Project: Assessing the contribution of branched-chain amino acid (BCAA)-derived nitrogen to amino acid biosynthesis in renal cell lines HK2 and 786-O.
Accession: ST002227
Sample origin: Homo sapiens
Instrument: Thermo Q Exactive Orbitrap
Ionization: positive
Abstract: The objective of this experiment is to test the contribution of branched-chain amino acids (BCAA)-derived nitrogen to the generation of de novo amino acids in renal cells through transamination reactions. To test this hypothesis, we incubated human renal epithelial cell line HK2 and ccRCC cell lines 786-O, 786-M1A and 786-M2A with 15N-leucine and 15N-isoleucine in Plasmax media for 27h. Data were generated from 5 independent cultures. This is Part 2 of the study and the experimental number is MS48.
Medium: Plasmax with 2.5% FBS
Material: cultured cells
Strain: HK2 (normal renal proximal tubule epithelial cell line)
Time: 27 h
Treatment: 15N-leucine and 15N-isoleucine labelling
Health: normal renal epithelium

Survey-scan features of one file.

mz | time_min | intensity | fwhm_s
83.060 | 4.41 | 2.4e6 | 19
118.082 | 4.43 | 4.7e6 | 15
119.083 | 4.43 | 2.1e6 | 18
118.051 | 4.43 | 1.3e6 | 18
118.086 | 4.49 | 5.6e8 | 5
86.096 | 4.49 | 2.3e6 | 8
235.164 | 4.49 | 2.0e6 | 12
118.073 | 4.53 | 3.1e6 | 7
124.086 | 4.53 | 2.2e6 | 35
118.098 | 4.53 | 1.6e6 | 9
132.101 | 4.56 | 2.3e7 | 19
114.091 | 4.56 | 2.3e6 | 27
133.098 | 4.58 | 2.0e7 | 23
86.096 | 4.58 | 3.0e6 | 10
133.031 | 4.62 | 1.7e6 | 6
104.070 | 4.64 | 5.3e6 | 12
248.148 | 4.68 | 7.5e6 | 21
83.060 | 4.68 | 2.3e6 | 29
133.105 | 4.68 | 1.3e6 | 9
150.058 | 4.75 | 1.1e7 | 21
133.031 | 4.75 | 3.0e6 | 16
104.070 | 4.95 | 5.3e6 | 15
234.076 | 5.07 | 4.3e6 | 84
205.096 | 5.09 | 3.1e7 | 19
188.070 | 5.09 | 2.2e7 | 19
159.091 | 5.12 | 2.3e6 | 12
142.159 | 5.37 | 1.7e7 | 19
144.982 | 5.37 | 8.8e6 | 93
104.070 | 5.37 | 6.2e6 | 31
111.066 | 5.50 | 2.0e6 | 149
128.143 | 5.63 | 1.7e6 | 18
80.131 | 5.65 | 3.1e6 | 6
119.089 | 5.67 | 1.3e6 | 5
118.086 | 5.78 | 2.7e7 | 22
171.112 | 5.78 | 6.8e6 | 86
104.070 | 5.78 | 5.6e6 | 8
127.139 | 5.78 | 4.1e6 | 13
119.083 | 5.78 | 3.0e6 | 13
124.087 | 5.78 | 2.2e6 | 5
80.131 | 5.82 | 8.4e6 | 10
167.162 | 5.82 | 1.4e6 | 11
104.070 | 5.84 | 4.8e6 | 13
125.130 | 5.84 | 2.0e6 | 22
126.136 | 5.89 | 7.4e7 | 20
80.131 | 5.89 | 9.1e6 | 11
130.159 | 5.89 | 2.2e6 | 23
364.267 | 5.89 | 1.6e6 | 15
194.084 | 5.91 | 7.6e6 | 73
212.094 | 5.93 | 4.0e7 | 107
171.112 | 5.93 | 6.5e6 | 34
190.107 | 5.93 | 2.9e6 | 127
124.087 | 5.93 | 2.3e6 | 16
170.092 | 5.97 | 4.3e6 | 15
116.070 | 6.06 | 2.6e8 | 6
101.071 | 6.06 | 1.9e6 | 112
116.075 | 6.18 | 4.3e6 | 7
83.060 | 6.18 | 2.6e6 | 74
309.146 | 6.20 | 1.2e6 | 26
116.035 | 6.22 | 1.8e6 | 12
116.066 | 6.24 | 5.2e6 | 14
116.064 | 6.24 | 2.2e6 | 9
116.077 | 6.26 | 2.2e6 | 21
116.056 | 6.26 | 2.1e6 | 7
116.104 | 6.26 | 2.0e6 | 11
84.044 | 6.26 | 1.6e6 | 45
116.074 | 6.28 | 4.1e6 | 22
116.083 | 6.28 | 4.0e6 | 25
116.079 | 6.28 | 1.3e6 | 17
231.133 | 6.31 | 2.5e6 | 17
116.070 | 6.33 | 8.5e8 | 25
117.067 | 6.33 | 5.5e7 | 26
117.073 | 6.33 | 4.9e7 | 25
327.157 | 6.33 | 6.3e6 | 25
157.097 | 6.33 | 4.2e6 | 29
138.052 | 6.35 | 2.0e6 | 22
160.034 | 6.35 | 1.6e6 | 24
116.074 | 6.37 | 6.3e6 | 24
116.058 | 6.37 | 2.2e6 | 12
116.036 | 6.37 | 2.1e6 | 12
194.047 | 6.37 | 1.8e6 | 26
116.078 | 6.37 | 1.4e6 | 9
354.201 | 6.39 | 1.4e6 | 31
116.057 | 6.41 | 4.1e6 | 5
116.084 | 6.43 | 3.0e6 | 15
116.104 | 6.43 | 1.5e6 | 7
116.053 | 6.45 | 1.4e6 | 7
116.037 | 6.45 | 1.3e6 | 12
116.086 | 6.45 | 1.3e6 | 20
117.067 | 6.53 | 3.0e7 | 10
117.073 | 6.53 | 2.8e7 | 5
104.070 | 6.62 | 2.3e6 | 23
214.090 | 6.64 | 1.8e6 | 89
117.073 | 6.78 | 2.4e6 | 11
162.112 | 6.93 | 2.2e8 | 8
285.046 | 6.99 | 1.4e6 | 35
442.058 | 7.01 | 1.2e6 | 39
336.052 | 7.04 | 2.0e6 | 34
501.052 | 7.06 | 3.0e6 | 30
503.049 | 7.06 | 1.5e6 | 33
100.112 | 7.06 | 1.4e6 | 42
391.052 | 7.06 | 1.4e6 | 32
393.049 | 7.06 | 1.3e6 | 35
342.043 | 7.06 | 1.3e6 | 35
605.061 | 7.06 | 1.2e6 | 28
717.058 | 7.08 | 9.6e6 | 37
499.055 | 7.08 | 3.8e6 | 34
446.052 | 7.08 | 3.5e6 | 33
448.049 | 7.08 | 2.3e6 | 35
707.073 | 7.08 | 2.2e6 | 33
552.058 | 7.08 | 1.3e6 | 24
495.061 | 7.08 | 1.2e6 | 30
713.064 | 7.10 | 2.1e7 | 35
711.067 | 7.10 | 1.8e7 | 35
719.055 | 7.10 | 4.2e6 | 35
338.049 | 7.10 | 3.9e6 | 34
444.055 | 7.10 | 3.1e6 | 32
709.070 | 7.12 | 9.0e6 | 35
162.103 | 7.12 | 4.0e6 | 27
497.058 | 7.12 | 3.1e6 | 32
340.046 | 7.12 | 2.9e6 | 37
163.115 | 7.16 | 5.2e7 | 14
162.169 | 7.19 | 1.4e6 | 14
162.055 | 7.21 | 1.7e6 | 19
84.044 | 7.21 | 1.4e6 | 32
162.091 | 7.23 | 3.7e6 | 15
182.080 | 7.25 | 3.3e7 | 10
136.075 | 7.25 | 6.4e6 | 10
165.054 | 7.25 | 5.9e6 | 10
162.117 | 7.25 | 3.6e6 | 26
162.131 | 7.25 | 2.1e6 | 22
162.167 | 7.25 | 1.7e6 | 6
117.073 | 7.25 | 1.6e6 | 8
83.060 | 7.27 | 2.4e6 | 29
123.044 | 7.27 | 1.7e6 | 10
162.112 | 7.29 | 1.1e9 | 22
239.138 | 7.29 | 6.3e6 | 125
171.112 | 7.29 | 5.3e6 | 13
163.109 | 7.29 | 4.2e6 | 22
124.086 | 7.29 | 2.3e6 | 40
117.067 | 7.29 | 2.2e6 | 13
170.092 | 7.29 | 1.7e6 | 10
102.091 | 7.29 | 1.7e6 | 28
162.089 | 7.33 | 2.6e6 | 12
162.123 | 7.33 | 2.0e6 | 22
101.071 | 7.33 | 1.4e6 | 15
124.087 | 7.35 | 2.2e6 | 12
162.133 | 7.38 | 3.6e6 | 27
116.070 | 7.40 | 4.1e7 | 24
162.170 | 7.40 | 1.4e6 | 5
104.070 | 7.42 | 4.9e6 | 7
146.117 | 7.48 | 2.3e6 | 15
171.112 | 7.53 | 6.5e6 | 12
261.120 | 7.53 | 1.2e6 | 119
146.117 | 7.59 | 2.2e6 | 14
83.060 | 7.59 | 2.2e6 | 6
111.066 | 7.59 | 1.7e6 | 22
114.091 | 7.61 | 2.3e6 | 160
104.070 | 7.63 | 1.1e7 | 11
124.087 | 7.74 | 1.9e6 | 14
104.070 | 7.80 | 1.8e7 | 10
205.067 | 7.80 | 1.5e7 | 24
198.088 | 7.80 | 7.5e6 | 22
83.060 | 7.80 | 2.0e6 | 65
111.116 | 7.80 | 1.4e6 | 51
104.070 | 7.87 | 1.6e7 | 18
100.112 | 7.87 | 1.6e6 | 14
101.071 | 7.89 | 1.8e6 | 103
247.057 | 8.10 | 1.9e6 | 19
124.087 | 8.10 | 1.9e6 | 14
124.087 | 8.38 | 1.8e6 | 8
84.044 | 8.38 | 1.2e6 | 6
104.070 | 8.46 | 7.6e6 | 11
124.086 | 8.49 | 1.8e6 | 23
111.116 | 8.59 | 1.3e6 | 55
104.070 | 8.66 | 8.7e6 | 6
111.066 | 8.68 | 2.2e6 | 68
100.112 | 8.74 | 1.6e6 | 17
84.044 | 8.83 | 1.2e6 | 10
445.163 | 8.85 | 1.2e6 | 29
234.076 | 8.87 | 2.8e7 | 33
102.055 | 8.87 | 9.0e6 | 19
250.050 | 8.87 | 1.8e6 | 33
212.094 | 8.89 | 7.1e7 | 41
120.065 | 8.89 | 6.4e7 | 19
104.070 | 8.89 | 1.2e7 | 13
194.084 | 8.89 | 1.1e7 | 43
121.068 | 8.89 | 3.1e6 | 18
83.060 | 8.89 | 2.2e6 | 30
216.066 | 8.89 | 2.2e6 | 37
385.127 | 8.89 | 1.2e6 | 20
214.090 | 8.95 | 3.3e6 | 41
100.112 | 8.95 | 1.7e6 | 14
84.044 | 9.01 | 1.2e6 | 11
126.021 | 9.04 | 3.0e7 | 15
167.048 | 9.04 | 2.3e6 | 16
148.003 | 9.06 | 1.3e6 | 19
104.070 | 9.08 | 1.0e7 | 9
190.107 | 9.08 | 5.0e6 | 126
111.066 | 9.08 | 2.2e6 | 35
141.113 | 9.08 | 1.5e6 | 136
349.116 | 9.08 | 1.4e6 | 28
171.112 | 9.10 | 1.0e7 | 112
146.980 | 9.10 | 4.8e6 | 94
111.116 | 9.10 | 1.3e6 | 39
116.070 | 9.14 | 2.7e7 | 5
162.112 | 9.14 | 2.3e7 | 5
118.086 | 9.14 | 4.3e6 | 5
204.122 | 9.14 | 2.3e6 | 5
117.067 | 9.14 | 1.9e6 | 5
133.068 | 9.18 | 1.8e6 | 5
90.055 | 9.20 | 5.7e6 | 4
132.065 | 9.25 | 4.2e7 | 9
133.068 | 9.25 | 2.3e6 | 8
104.070 | 9.27 | 9.4e6 | 10
132.076 | 9.31 | 9.3e8 | 5
162.112 | 9.33 | 2.2e7 | 5
118.086 | 9.33 | 2.6e6 | 5
100.112 | 9.33 | 2.4e6 | 23
178.058 | 9.35 | 1.4e6 | 14
90.055 | 9.37 | 6.6e7 | 10
91.052 | 9.39 | 6.1e6 | 18
132.084 | 9.39 | 4.5e6 | 20
132.089 | 9.41 | 4.3e6 | 9
131.081 | 9.41 | 1.2e6 | 21
132.072 | 9.44 | 2.9e7 | 12
132.060 | 9.44 | 9.5e6 | 21
132.081 | 9.46 | 1.7e7 | 21
132.070 | 9.46 | 1.0e7 | 23
343.163 | 9.46 | 4.3e6 | 27
83.060 | 9.46 | 2.9e6 | 43
325.152 | 9.46 | 2.0e6 | 22
263.145 | 9.48 | 2.9e7 | 14
154.058 | 9.48 | 4.0e6 | 16
124.086 | 9.48 | 2.1e6 | 128
136.047 | 9.48 | 1.7e6 | 16
416.196 | 9.48 | 1.3e6 | 9
132.076 | 9.50 | 2.6e9 | 20
114.066 | 9.50 | 7.9e6 | 21
285.127 | 9.50 | 2.1e6 | 14
133.073 | 9.52 | 2.9e7 | 19
87.078 | 9.52 | 1.3e6 | 9
132.091 | 9.54 | 1.1e7 | 6
389.178 | 9.54 | 1.1e7 | 14
132.086 | 9.54 | 3.3e6 | 21
542.229 | 9.54 | 2.1e6 | 12
290.133 | 9.54 | 2.0e6 | 17
132.082 | 9.56 | 1.4e7 | 19
411.160 | 9.56 | 2.9e6 | 14
132.120 | 9.56 | 1.8e6 | 24
104.107 | 9.58 | 4.1e6 | 10
668.261 | 9.60 | 1.8e6 | 10
259.106 | 9.60 | 1.5e6 | 14
515.211 | 9.60 | 1.2e6 | 10
258.109 | 9.62 | 4.3e8 | 19
362.082 | 9.62 | 5.8e6 | 19
284.105 | 9.62 | 3.2e6 | 17
296.064 | 9.62 | 1.9e6 | 17
262.102 | 9.62 | 1.4e6 | 6
537.193 | 9.64 | 1.2e7 | 11
104.107 | 9.64 | 4.6e6 | 10
280.091 | 9.66 | 3.4e7 | 18
258.098 | 9.66 | 2.1e6 | 16
491.178 | 9.68 | 3.6e6 | 12
132.056 | 9.68 | 1.6e6 | 14
361.086 | 9.68 | 1.4e6 | 16
133.073 | 9.71 | 1.3e7 | 9
129.066 | 9.71 | 4.5e6 | 13
90.055 | 9.75 | 1.7e7 | 10
162.112 | 9.75 | 2.3e6 | 5
116.070 | 9.75 | 2.2e6 | 5
100.112 | 9.79 | 2.5e6 | 24
90.055 | 9.83 | 8.3e6 | 16
104.070 | 9.83 | 7.5e6 | 6
156.076 | 9.85 | 6.1e7 | 32
110.071 | 9.85 | 8.4e6 | 28
178.058 | 9.85 | 1.8e6 | 32
133.080 | 9.87 | 1.4e7 | 5
133.073 | 9.87 | 3.2e6 | 10
114.091 | 9.94 | 1.9e6 | 14
104.070 | 9.96 | 8.1e6 | 13
349.116 | 9.96 | 2.0e6 | 50
148.073 | 9.96 | 1.8e6 | 5
83.060 | 9.98 | 1.8e6 | 6
131.047 | 10.00 | 2.0e6 | 5
162.112 | 10.02 | 1.3e6 | 8
133.060 | 10.04 | 1.8e6 | 5
147.076 | 10.11 | 7.2e7 | 14
130.050 | 10.11 | 4.9e7 | 14
148.073 | 10.11 | 5.9e6 | 14
169.058 | 10.11 | 5.5e6 | 14
171.076 | 10.11 | 3.9e6 | 14
131.047 | 10.11 | 3.1e6 | 6
101.071 | 10.11 | 2.7e6 | 55
84.044 | 10.11 | 2.4e6 | 16
116.070 | 10.13 | 7.2e6 | 5
162.112 | 10.13 | 6.6e6 | 5
133.060 | 10.13 | 3.6e6 | 10
118.086 | 10.13 | 1.9e6 | 5
133.073 | 10.19 | 1.5e6 | 10
155.042 | 10.19 | 1.3e6 | 16
100.112 | 10.23 | 2.3e6 | 11
111.116 | 10.25 | 1.3e6 | 6
86.060 | 10.27 | 1.7e6 | 9
104.070 | 10.29 | 1.7e7 | 15
90.055 | 10.34 | 1.0e7 | 10
100.112 | 10.34 | 2.9e6 | 35
86.060 | 10.34 | 2.0e6 | 8
111.066 | 10.36 | 1.7e6 | 15
87.044 | 10.36 | 1.7e6 | 14
280.091 | 10.40 | 2.5e6 | 8
445.163 | 10.40 | 2.0e6 | 5
216.066 | 10.40 | 1.4e6 | 9
234.076 | 10.42 | 2.2e7 | 7
146.980 | 10.42 | 4.9e6 | 57
250.050 | 10.42 | 2.8e6 | 7
106.049 | 10.42 | 1.8e6 | 5
315.157 | 10.42 | 1.2e6 | 10
541.159 | 10.44 | 2.4e6 | 7
101.071 | 10.44 | 1.6e6 | 40
76.039 | 10.44 | 1.4e6 | 5
170.057 | 10.46 | 5.4e6 | 39
118.086 | 10.46 | 2.4e6 | 12
131.046 | 10.50 | 1.4e7 | 5
519.177 | 10.50 | 5.3e6 | 11
106.049 | 10.50 | 5.2e6 | 14
331.067 | 10.50 | 4.2e6 | 16
131.053 | 10.50 | 2.0e6 | 5
346.046 | 10.50 | 2.0e6 | 16
76.039 | 10.50 | 1.5e6 | 9
637.154 | 10.50 | 1.4e6 | 12
308.090 | 10.52 | 3.2e8 | 12
309.087 | 10.52 | 5.9e7 | 12
330.072 | 10.52 | 2.3e7 | 16
84.044 | 10.52 | 7.0e6 | 5
179.048 | 10.52 | 3.6e6 | 14
311.082 | 10.52 | 2.6e6 | 11
233.058 | 10.52 | 1.6e6 | 12
150.060 | 10.54 | 4.7e6 | 5
103.052 | 10.54 | 3.2e6 | 6
148.053 | 10.54 | 2.2e6 | 15
615.172 | 10.54 | 1.7e6 | 11
190.070 | 10.57 | 1.4e6 | 14
102.055 | 10.59 | 2.0e7 | 5
148.041 | 10.59 | 1.4e6 | 16
84.044 | 10.63 | 1.3e7 | 13
103.052 | 10.63 | 4.5e6 | 6
148.060 | 10.65 | 5.0e8 | 14
130.049 | 10.65 | 1.3e8 | 14
149.057 | 10.65 | 1.1e8 | 14
131.046 | 10.65 | 2.9e7 | 13
102.055 | 10.65 | 2.0e7 | 8
171.076 | 10.65 | 7.8e6 | 16
85.041 | 10.65 | 3.2e6 | 10
172.073 | 10.65 | 1.8e6 | 14
83.060 | 10.67 | 2.1e6 | 40
359.147 | 10.69 | 1.2e6 | 20
664.113 | 10.71 | 2.9e7 | 13
136.061 | 10.71 | 1.2e6 | 15
332.560 | 10.73 | 1.6e7 | 14
194.084 | 10.73 | 1.1e7 | 71
123.055 | 10.73 | 5.1e6 | 14
216.062 | 10.75 | 2.6e7 | 13
542.066 | 10.75 | 1.6e6 | 13
212.094 | 10.77 | 1.1e8 | 44
238.044 | 10.77 | 5.3e6 | 10
427.149 | 10.77 | 2.5e6 | 12
473.118 | 10.77 | 1.8e6 | 10
198.052 | 10.77 | 1.7e6 | 11
227.113 | 10.80 | 3.2e6 | 13
361.181 | 10.80 | 3.1e6 | 11
449.131 | 10.82 | 1.7e6 | 9
104.070 | 10.84 | 1.4e7 | 37
190.107 | 10.86 | 4.4e6 | 247
134.044 | 10.95 | 2.5e7 | 12
135.041 | 10.95 | 5.7e6 | 8
198.037 | 10.95 | 2.9e6 | 12
158.044 | 10.95 | 2.2e6 | 13
88.039 | 10.95 | 2.1e6 | 13
176.102 | 10.97 | 7.7e7 | 11
159.076 | 10.97 | 4.4e7 | 11
113.070 | 10.97 | 2.6e6 | 8
83.060 | 10.97 | 1.7e6 | 12
198.084 | 10.99 | 1.1e7 | 14
146.980 | 10.99 | 3.6e6 | 48
214.058 | 10.99 | 1.6e6 | 14
116.070 | 10.99 | 1.2e6 | 17
245.112 | 11.03 | 2.3e6 | 12
83.060 | 11.07 | 1.8e6 | 45
111.116 | 11.12 | 1.5e6 | 53
111.066 | 11.12 | 1.3e6 | 5
250.050 | 11.16 | 3.6e6 | 34
184.046 | 11.20 | 2.3e6 | 11
395.159 | 11.22 | 2.0e6 | 16
184.073 | 11.26 | 6.1e8 | 23
417.141 | 11.26 | 5.7e6 | 16
367.138 | 11.26 | 3.5e6 | 14
389.120 | 11.26 | 2.0e6 | 11
114.091 | 11.26 | 1.9e6 | 14
124.999 | 11.26 | 1.5e6 | 23
206.054 | 11.28 | 2.3e7 | 33
